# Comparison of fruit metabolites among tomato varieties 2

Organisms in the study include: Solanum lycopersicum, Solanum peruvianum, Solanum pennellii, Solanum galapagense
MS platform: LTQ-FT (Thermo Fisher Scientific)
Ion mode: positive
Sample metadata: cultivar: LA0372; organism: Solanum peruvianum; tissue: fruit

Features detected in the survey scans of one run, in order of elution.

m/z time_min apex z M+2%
300.108 13.35 1.4e4 - -
271.075 13.35 1.3e4 - -
812.417 13.35 7.4e3 - -
1118.720 13.39 1.7e4 - -
391.284 13.39 1.1e4 - -
343.102 13.42 2.8e4 - -
278.222 13.42 1.4e4 - -
195.088 13.46 2.1e4 - -
611.213 13.49 4.2e3 - -
207.159 13.53 9.2e3 - -
612.207 13.53 8.4e3 - -
249.206 13.56 3.2e4 - -
298.114 13.56 1.8e4 - -
309.997 13.56 1.2e4 - -
810.878 13.56 1.2e4 - -
1119.723 13.56 1.2e4 - -
380.041 13.56 4.6e3 - -
374.108 13.60 1.4e4 - -
198.185 13.60 1.2e4 - -
631.197 13.64 3.3e4 - -
378.045 13.67 6.8e3 - -
199.029 13.67 5.0e3 - -
1101.657 13.67 4.9e3 - -
1495.750 13.70 8.9e3 - -
236.114 13.70 7.2e3 - -
195.088 13.74 1.7e4 - -
322.113 13.74 1.5e4 - -
355.102 13.74 9.2e3 - -
378.043 13.74 5.7e3 - -
160.128 13.77 4.3e4 - -
252.217 13.77 1.3e4 - -
236.184 13.80 3.5e4 - -
382.029 13.80 1.0e4 - -
812.418 13.80 1.0e4 - -
236.164 13.80 6.4e3 - -
609.299 13.80 3.5e3 - -
369.139 13.83 3.8e4 - -
386.165 13.83 1.4e4 - -
470.356 13.83 7.7e3 - -
377.041 13.87 5.3e4 - -
294.264 13.87 2.7e4 1 -
610.273 13.87 2.0e4 - -
810.432 13.87 9.3e3 - -
348.129 13.91 2.3e4 - -
347.189 13.91 2.0e4 - -
376.041 13.91 1.7e4 - -
373.113 13.91 1.6e4 - -
142.097 13.94 2.5e4 - -
143.118 13.94 8.7e3 - -
239.212 13.94 6.9e3 - -
609.290 13.98 1.6e4 - -
362.144 13.98 1.3e4 - -
207.159 13.98 8.5e3 - -
199.029 13.98 6.9e3 - -
540.603 13.98 4.1e3 - -
410.160 14.01 2.8e4 - -
266.232 14.01 2.5e4 - -
449.224 14.05 3.8e4 - -
391.284 14.05 1.1e4 - -
819.412 14.05 7.9e3 - -
607.258 14.08 5.1e4 - -
166.086 14.08 4.9e4 - -
624.286 14.08 2.0e4 - -
421.134 14.08 1.9e4 - -
382.029 14.08 1.1e4 - -
1124.677 14.08 6.9e3 - -
208.116 14.15 3.7e4 - -
376.042 14.15 1.6e4 - -
382.170 14.17 5.7e4 - -
156.065 14.21 1.6e4 - -
610.209 14.21 1.4e4 - -
414.284 14.23 5.3e4 - -
381.035 14.29 1.8e4 - -
416.205 14.37 5.7e4 - -
302.106 14.42 3.5e4 - -
366.118 14.42 3.2e4 - -
265.154 14.44 2.7e4 - -
257.649 14.46 5.3e4 - -
407.219 14.49 4.7e4 - -
283.121 14.51 3.6e4 - -
787.228 14.55 3.6e4 - -
1139.649 14.55 9.1e3 - -
179.081 14.58 1.3e4 - -
377.041 14.61 5.0e4 - -
220.117 14.61 2.0e4 - -
818.913 14.61 1.2e4 - -
195.088 14.64 1.4e4 - -
266.232 14.66 3.2e4 - -
302.105 14.66 2.3e4 - -
524.193 14.66 2.1e4 - -
224.186 14.66 1.0e4 - -
143.118 14.66 9.3e3 - -
220.118 14.69 5.5e4 - -
810.937 14.69 7.7e3 - -
609.298 14.72 6.7e3 - -
302.106 14.75 6.8e4 - -
507.170 14.78 3.4e4 - -
345.118 14.78 2.5e4 - -
729.209 14.78 1.7e4 - -
810.378 14.78 1.1e4 - -
